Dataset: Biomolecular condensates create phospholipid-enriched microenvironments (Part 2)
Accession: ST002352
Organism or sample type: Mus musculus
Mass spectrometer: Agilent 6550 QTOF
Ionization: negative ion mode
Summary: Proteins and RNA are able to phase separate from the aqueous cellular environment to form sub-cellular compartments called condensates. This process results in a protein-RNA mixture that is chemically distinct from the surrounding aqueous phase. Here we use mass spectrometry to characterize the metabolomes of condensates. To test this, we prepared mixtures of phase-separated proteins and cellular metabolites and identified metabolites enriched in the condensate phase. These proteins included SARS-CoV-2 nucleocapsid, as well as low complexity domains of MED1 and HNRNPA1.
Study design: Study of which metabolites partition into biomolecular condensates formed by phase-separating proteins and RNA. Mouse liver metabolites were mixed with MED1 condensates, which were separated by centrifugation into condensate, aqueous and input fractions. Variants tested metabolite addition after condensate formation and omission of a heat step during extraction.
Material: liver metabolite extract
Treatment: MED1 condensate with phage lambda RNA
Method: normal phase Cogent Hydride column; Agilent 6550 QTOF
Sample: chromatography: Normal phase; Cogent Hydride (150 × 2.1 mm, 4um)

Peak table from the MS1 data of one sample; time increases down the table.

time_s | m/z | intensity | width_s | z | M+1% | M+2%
1572 | 130.017 | 3.7e4 | 10 | - | - | -
1572 | 266.018 | 3.7e4 | 16 | - | - | -
1572 | 267.014 | 3.6e4 | 21 | 1 | 26 | -
1572 | 193.030 | 3.6e4 | 6 | - | - | -
1572 | 195.027 | 2.9e4 | 9 | - | - | -
1572 | 194.031 | 2.7e4 | 9 | - | - | -
1572 | 42.002 | 2.6e4 | 34 | - | - | -
1572 | 223.008 | 2.6e4 | 31 | - | - | -
1572 | 233.045 | 2.5e4 | 13 | 1 | 24 | 44
1572 | 173.027 | 2.3e4 | 8 | - | - | -
1572 | 232.048 | 2.3e4 | 13 | - | - | -
1572 | 222.011 | 1.9e4 | 25 | - | - | -
1572 | 236.042 | 1.8e4 | 7 | - | - | -
1572 | 265.027 | 1.8e4 | 11 | - | - | -
1572 | 237.038 | 1.7e4 | 9 | - | - | -
1572 | 177.014 | 1.3e4 | 5 | - | - | -
1572 | 176.021 | 1.3e4 | 9 | - | - | -
1572 | 388.979 | 1.2e4 | 4 | - | - | -
1572 | 129.021 | 1.2e4 | 9 | - | - | -
1572 | 147.031 | 1.1e4 | 10 | - | - | -
1572 | 659.085 | 1.0e4 | 5 | - | - | -
1572 | 215.042 | 8.7e3 | 6 | - | - | -
1572 | 172.030 | 8.0e3 | 7 | - | - | -
1572 | 190.039 | 5.7e3 | 5 | - | - | -
1572 | 275.057 | 5.6e3 | 5 | - | - | -
1572 | 144.033 | 5.0e3 | 4 | - | - | -
1572 | 243.989 | 5.0e3 | 6 | - | - | -
1573 | 192.034 | 2.7e4 | 10 | - | - | -
1577 | 228.136 | 4.2e4 | 4 | - | - | -
1577 | 354.944 | 3.8e4 | 5 | - | - | -
1577 | 744.853 | 3.3e4 | 5 | - | - | -
1577 | 452.921 | 3.3e4 | 5 | - | - | -
1577 | 648.874 | 2.6e4 | 7 | - | - | -
1577 | 436.978 | 2.5e4 | 5 | 1 | 31 | 41
1577 | 550.898 | 2.4e4 | 5 | - | - | -
1577 | 61.017 | 2.2e4 | 54 | - | - | -
1577 | 434.948 | 1.4e4 | 5 | - | - | -
1577 | 142.976 | 1.2e4 | 8 | - | - | -
1577 | 238.995 | 1.1e4 | 7 | - | - | -
1577 | 336.972 | 1.1e4 | 6 | - | - | -
1577 | 532.925 | 6.8e3 | 5 | - | - | -
1577 | 630.902 | 5.9e3 | 4 | - | - | -
1578 | 404.951 | 3.5e4 | 15 | - | - | -
1578 | 502.928 | 2.0e4 | 13 | - | - | -
1578 | 980.016 | 1.7e4 | 138 | 1 | 26 | -
1578 | 600.905 | 1.4e4 | 12 | - | - | -
1578 | 698.882 | 1.4e4 | 10 | - | - | -
1578 | 796.859 | 1.0e4 | 7 | - | - | -
1578 | 894.835 | 8.8e3 | 4 | - | - | -
1578 | 602.904 | 6.7e3 | 9 | - | - | -
1578 | 798.857 | 6.2e3 | 8 | - | - | -
1579 | 504.927 | 7.1e3 | 11 | - | - | -
1579 | 700.880 | 6.4e3 | 8 | - | - | -
1580 | 107.018 | 7.7e3 | 15 | - | - | -
1581 | 164.986 | 1.2e4 | 35 | - | - | -
1581 | 368.001 | 9.1e3 | 22 | - | - | -
1581 | 405.954 | 5.5e3 | 6 | - | - | -
1582 | 164.042 | 2.2e4 | 101 | - | - | -
1582 | 103.024 | 2.2e4 | 117 | - | - | -
1582 | 163.989 | 7.5e3 | 9 | - | - | -
1582 | 848.865 | 6.2e3 | 7 | - | - | -
1582 | 832.889 | 5.7e3 | 6 | - | - | -
1582 | 205.052 | 4.4e3 | 6 | - | - | -
1583 | 772.953 | 1.3e4 | 11 | - | - | -
1583 | 177.056 | 7.8e3 | 12 | - | - | -
1583 | 117.056 | 7.3e3 | 6 | - | - | -
1583 | 486.957 | 6.2e3 | 7 | - | - | -
1583 | 810.908 | 5.6e3 | 5 | - | - | -
1583 | 101.004 | 5.3e3 | 5 | - | - | -
1583 | 176.059 | 5.2e3 | 6 | - | - | -
1583 | 794.936 | 3.7e3 | 5 | - | - | -
1584 | 42.002 | 2.3e4 | 147 | - | - | -
1584 | 368.997 | 1.3e4 | 31 | - | - | -
1584 | 44.998 | 1.2e4 | 35 | - | - | -
1584 | 406.950 | 1.1e4 | 13 | - | - | -
1584 | 230.988 | 6.8e3 | 21 | - | - | -
1584 | 178.005 | 6.8e3 | 8 | - | - | -
1584 | 774.954 | 5.7e3 | 6 | - | - | -
1584 | 159.066 | 5.2e3 | 7 | - | - | -
1585 | 191.035 | 2.6e4 | 18 | - | - | -
1585 | 162.044 | 1.9e4 | 107 | - | - | -
1585 | 734.997 | 1.6e4 | 15 | 1 | 27 | 40
1585 | 343.056 | 1.1e4 | 23 | - | - | -
1585 | 408.993 | 6.0e3 | 20 | - | - | -
1585 | 143.108 | 5.4e3 | 6 | - | - | -
1585 | 328.054 | 5.3e3 | 9 | - | - | -
1585 | 72.993 | 5.3e3 | 6 | - | - | -
1585 | 204.993 | 5.0e3 | 7 | - | - | -
1585 | 127.002 | 4.9e3 | 7 | - | - | -
1585 | 73.029 | 4.3e3 | 6 | - | - | -
1586 | 147.031 | 1.5e4 | 86 | - | - | -
1586 | 388.979 | 1.0e4 | 20 | - | - | -
1586 | 202.999 | 8.0e3 | 17 | - | - | -
1587 | 309.033 | 1.8e4 | 8 | - | - | -
1587 | 279.049 | 1.4e4 | 73 | - | - | -
1587 | 189.035 | 9.5e3 | 24 | - | - | -
1587 | 756.979 | 7.2e3 | 9 | - | - | -
1587 | 115.040 | 5.6e3 | 8 | - | - | -
1588 | 697.041 | 2.5e4 | 23 | 1 | 27 | -
1588 | 120.035 | 1.6e4 | 109 | - | - | -
1588 | 719.023 | 8.9e3 | 16 | - | - | -
1588 | 1027.088 | 7.4e3 | 9 | - | - | -
1588 | 278.996 | 7.0e3 | 11 | - | - | -
1589 | 171.070 | 6.9e3 | 10 | - | - | -
1590 | 330.044 | 2.8e4 | 118 | - | - | -
1590 | 290.034 | 9.6e3 | 13 | - | - | -
1590 | 225.003 | 7.5e3 | 17 | - | - | -
1591 | 280.048 | 1.6e4 | 96 | - | - | -
1591 | 312.021 | 7.4e3 | 16 | - | - | -
1592 | 351.022 | 2.5e4 | 78 | - | - | -
1592 | 319.064 | 7.7e3 | 20 | - | - | -
1592 | 188.039 | 7.1e3 | 13 | - | - | -
1593 | 88.988 | 7.6e3 | 10 | - | - | -
1594 | 230.989 | 7.8e3 | 22 | - | - | -
1595 | 989.131 | 1.5e4 | 36 | - | - | -
1595 | 660.088 | 1.2e4 | 41 | - | - | -
1595 | 358.996 | 8.4e3 | 36 | - | - | -
1595 | 160.936 | 7.2e3 | 16 | - | - | -
1596 | 353.034 | 1.5e4 | 68 | - | - | -
1596 | 278.048 | 9.0e3 | 18 | - | - | -
1596 | 207.047 | 8.7e3 | 18 | - | - | -
1597 | 298.006 | 1.0e4 | 33 | - | - | -
1597 | 115.921 | 8.3e3 | 24 | - | - | -
1598 | 681.067 | 1.4e4 | 33 | - | - | -
1598 | 313.016 | 7.6e3 | 17 | - | - | -
1600 | 322.006 | 1.1e4 | 29 | - | - | -
1600 | 357.039 | 8.4e3 | 22 | - | - | -
1601 | 332.042 | 1.9e4 | 133 | - | - | -
1602 | 161.020 | 1.1e4 | 32 | - | - | -
1603 | 153.014 | 1.3e4 | 23 | - | - | -
1603 | 222.018 | 1.1e4 | 49 | - | - | -
1603 | 201.024 | 7.9e3 | 27 | - | - | -
1604 | 202.999 | 9.1e3 | 10 | - | - | -
1604 | 299.003 | 9.0e3 | 30 | - | - | -
1605 | 366.013 | 1.3e4 | 60 | - | - | -
1606 | 207.995 | 1.4e4 | 69 | - | - | -
1606 | 661.085 | 1.0e4 | 31 | - | - | -
1606 | 209.992 | 9.3e3 | 30 | - | - | -
1607 | 281.045 | 1.4e4 | 78 | - | - | -
1607 | 348.059 | 1.3e4 | 66 | - | - | -
1608 | 308.999 | 1.0e4 | 46 | - | - | -
1609 | 320.061 | 9.6e3 | 35 | - | - | -
1609 | 215.066 | 9.2e3 | 34 | - | - | -
1610 | 189.020 | 1.2e4 | 53 | - | - | -
1612 | 365.017 | 9.0e3 | 34 | - | - | -
1612 | 152.019 | 8.4e3 | 7 | - | - | -
1615 | 235.041 | 2.6e4 | 133 | - | - | -
1615 | 333.038 | 1.2e4 | 61 | - | - | -
1616 | 180.992 | 1.3e4 | 62 | - | - | -
1618 | 351.047 | 2.0e4 | 112 | - | - | -
1618 | 973.157 | 1.8e4 | 74 | - | - | -
1618 | 290.036 | 1.1e4 | 9 | - | - | -
1618 | 386.087 | 9.5e3 | 9 | - | - | -
1619 | 253.999 | 1.2e4 | 49 | - | - | -
1620 | 952.178 | 1.4e4 | 62 | 1 | 69 | -
1620 | 176.999 | 1.2e4 | 16 | - | - | -
1622 | 235.039 | 2.3e4 | 13 | - | - | -
1623 | 339.019 | 1.7e4 | 100 | - | - | -
1625 | 234.026 | 1.6e4 | 113 | - | - | -
1627 | 323.004 | 1.0e4 | 48 | - | - | -
1628 | 197.023 | 1.3e4 | 57 | - | - | -
1630 | 192.992 | 1.1e4 | 54 | - | - | -
1631 | 308.999 | 1.1e4 | 7 | - | - | -
1634 | 190.020 | 1.3e4 | 63 | - | - | -
1634 | 322.006 | 1.1e4 | 21 | - | - | -
1635 | 212.981 | 1.2e4 | 58 | - | - | -
1636 | 287.037 | 1.7e4 | 90 | - | - | -
1639 | 139.998 | 1.1e4 | 8 | - | - | -
1640 | 346.000 | 1.4e4 | 78 | - | - | -
1642 | 275.058 | 1.6e4 | 106 | - | - | -
1642 | 223.011 | 1.5e4 | 83 | - | - | -
1642 | 254.994 | 1.5e4 | 62 | - | - | -
1644 | 316.044 | 1.4e4 | 77 | - | - | -
1646 | 140.995 | 1.8e4 | 120 | - | - | -
1650 | 197.023 | 1.2e4 | 6 | - | - | -
1654 | 674.041 | 1.5e4 | 81 | - | - | -
1655 | 295.012 | 1.5e4 | 98 | - | - | -
1658 | 283.264 | 1.4e4 | 111 | - | - | -
1660 | 153.013 | 1.4e4 | 58 | - | - | -
1668 | 289.032 | 1.6e4 | 102 | - | - | -
1669 | 276.994 | 1.6e4 | 108 | - | - | -
1669 | 223.010 | 1.6e4 | 4 | - | - | -
1670 | 142.994 | 1.5e4 | 99 | - | - | -
1673 | 234.045 | 1.9e4 | 147 | - | - | -
1677 | 120.035 | 1.4e4 | 7 | - | - | -
1681 | 957.183 | 1.5e4 | 91 | - | - | -
1684 | 391.008 | 1.5e4 | 111 | - | - | -
1688 | 283.264 | 1.6e4 | 32 | - | - | -
1691 | 287.037 | 1.5e4 | 19 | - | - | -
1699 | 226.995 | 1.6e4 | 25 | - | - | -
1701 | 351.048 | 1.6e4 | 6 | - | - | -
1704 | 117.020 | 1.7e4 | 129 | - | - | -
1706 | 355.028 | 1.6e4 | 127 | - | - | -
1707 | 275.058 | 1.5e4 | 14 | - | - | -
1711 | 231.051 | 1.7e4 | 133 | - | - | -
1715 | 234.026 | 1.7e4 | 12 | - | - | -
1728 | 289.275 | 2.2e4 | 10 | - | - | -
